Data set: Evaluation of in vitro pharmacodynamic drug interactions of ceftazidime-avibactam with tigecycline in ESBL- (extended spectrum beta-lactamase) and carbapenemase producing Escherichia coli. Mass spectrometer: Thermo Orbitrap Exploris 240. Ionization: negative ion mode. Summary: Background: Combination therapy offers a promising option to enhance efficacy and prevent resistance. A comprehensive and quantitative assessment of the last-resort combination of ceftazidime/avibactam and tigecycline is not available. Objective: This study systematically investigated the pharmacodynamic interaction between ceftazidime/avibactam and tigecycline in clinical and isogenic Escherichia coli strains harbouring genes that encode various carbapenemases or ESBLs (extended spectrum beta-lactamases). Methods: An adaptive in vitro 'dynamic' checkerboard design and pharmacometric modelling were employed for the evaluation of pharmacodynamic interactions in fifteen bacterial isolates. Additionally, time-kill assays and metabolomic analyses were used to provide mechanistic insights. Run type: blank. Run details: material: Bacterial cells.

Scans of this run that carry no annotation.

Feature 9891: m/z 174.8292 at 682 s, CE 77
(47.0044 m/z, 205) (84.9130 m/z, 223) (113.0599 m/z, 199) (174.8289 m/z, 1000)

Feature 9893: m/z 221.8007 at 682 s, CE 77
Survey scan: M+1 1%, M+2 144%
(123.9022 m/z, 1000) (221.8008 m/z, 191)

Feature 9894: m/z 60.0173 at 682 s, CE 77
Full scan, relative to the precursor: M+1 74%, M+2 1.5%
(60.0173 m/z, 1000)

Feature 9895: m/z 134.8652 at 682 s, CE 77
(99.9260 m/z, 70) (134.8656 m/z, 1000)

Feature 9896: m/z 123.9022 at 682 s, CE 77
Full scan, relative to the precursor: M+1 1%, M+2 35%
(41.0146 m/z, 10) (42.9225 m/z, 8) (82.0409 m/z, 11) (94.0301 m/z, 11) (123.9023 m/z, 1000)

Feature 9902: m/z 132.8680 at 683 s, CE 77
(132.8340 m/z, 7) (132.8473 m/z, 12) (132.8681 m/z, 1000) (132.9007 m/z, 20)

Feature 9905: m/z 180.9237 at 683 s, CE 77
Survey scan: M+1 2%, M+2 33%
(41.0146 m/z, 135) (61.0216 m/z, 49) (83.0252 m/z, 1000) (92.9777 m/z, 79) (112.9232 m/z, 134) (121.0309 m/z, 49) (136.9665 m/z, 69) (139.9331 m/z, 57) (180.9239 m/z, 207)

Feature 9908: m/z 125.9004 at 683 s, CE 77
(42.7910 m/z, 11) (53.7723 m/z, 13) (55.5046 m/z, 11) (58.2411 m/z, 13) (95.5945 m/z, 11) (99.4286 m/z, 10) (125.9000 m/z, 1000)

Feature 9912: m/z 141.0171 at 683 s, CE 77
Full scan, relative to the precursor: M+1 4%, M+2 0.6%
(59.0139 m/z, 1000)

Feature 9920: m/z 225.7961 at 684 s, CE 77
(123.9023 m/z, 241) (125.9000 m/z, 1000) (127.8977 m/z, 226) (225.7961 m/z, 241)

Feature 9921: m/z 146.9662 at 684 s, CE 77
(45.9936 m/z, 45) (61.9885 m/z, 1000)

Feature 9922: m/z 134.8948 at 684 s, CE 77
(99.9260 m/z, 136) (134.8948 m/z, 1000)

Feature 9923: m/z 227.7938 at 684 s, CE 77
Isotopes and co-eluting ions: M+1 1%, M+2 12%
(50.6500 m/z, 45) (84.5057 m/z, 42) (95.1486 m/z, 42) (112.7431 m/z, 50) (125.9000 m/z, 972) (127.8975 m/z, 1000) (164.5423 m/z, 59) (227.7940 m/z, 247)

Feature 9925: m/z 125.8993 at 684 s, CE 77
(63.3642 m/z, 13) (81.0201 m/z, 11) (125.9000 m/z, 1000)

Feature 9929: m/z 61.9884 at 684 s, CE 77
(45.9935 m/z, 65) (61.9885 m/z, 1000)

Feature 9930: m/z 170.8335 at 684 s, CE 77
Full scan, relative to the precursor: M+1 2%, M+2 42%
(40.4966 m/z, 72) (46.7979 m/z, 57) (53.2816 m/z, 65) (82.3681 m/z, 60) (170.8336 m/z, 1000)

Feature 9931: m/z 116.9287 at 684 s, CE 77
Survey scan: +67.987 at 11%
(73.0295 m/z, 21) (99.9260 m/z, 294) (116.9287 m/z, 1000)

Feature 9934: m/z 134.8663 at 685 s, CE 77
(99.9259 m/z, 68) (134.8656 m/z, 1000)

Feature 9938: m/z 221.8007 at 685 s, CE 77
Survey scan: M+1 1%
(123.9022 m/z, 1000) (221.8008 m/z, 165)

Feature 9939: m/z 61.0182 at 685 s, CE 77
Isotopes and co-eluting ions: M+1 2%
(61.0182 m/z, 1000)

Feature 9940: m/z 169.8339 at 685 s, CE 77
(55.9555 m/z, 28) (132.8680 m/z, 298) (134.8656 m/z, 1000) (169.8343 m/z, 175)

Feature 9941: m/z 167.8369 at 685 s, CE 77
(70.9338 m/z, 32) (94.9893 m/z, 36) (132.8681 m/z, 1000) (167.8372 m/z, 104)

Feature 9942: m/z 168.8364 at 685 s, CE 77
(57.0563 m/z, 107) (79.6817 m/z, 94) (93.7885 m/z, 124) (129.1797 m/z, 97) (168.8371 m/z, 1000)

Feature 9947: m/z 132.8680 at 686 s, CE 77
(132.8419 m/z, 10) (132.8681 m/z, 1000) (132.8986 m/z, 23) (132.9109 m/z, 7)

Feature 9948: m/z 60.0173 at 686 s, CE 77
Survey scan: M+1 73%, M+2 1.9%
(60.0173 m/z, 1000)

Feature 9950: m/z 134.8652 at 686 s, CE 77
(99.9260 m/z, 87) (134.8656 m/z, 1000)

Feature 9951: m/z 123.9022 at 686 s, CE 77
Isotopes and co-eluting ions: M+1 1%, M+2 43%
(123.9022 m/z, 1000)

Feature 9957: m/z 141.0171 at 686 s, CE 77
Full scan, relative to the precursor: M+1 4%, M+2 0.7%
(59.0139 m/z, 1000)

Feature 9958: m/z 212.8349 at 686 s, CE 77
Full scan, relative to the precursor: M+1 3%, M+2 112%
(114.9365 m/z, 1000) (123.9023 m/z, 324) (198.7798 m/z, 24) (212.8351 m/z, 144)

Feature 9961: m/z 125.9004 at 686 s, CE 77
(68.4250 m/z, 14) (81.2808 m/z, 15) (125.9000 m/z, 1000)
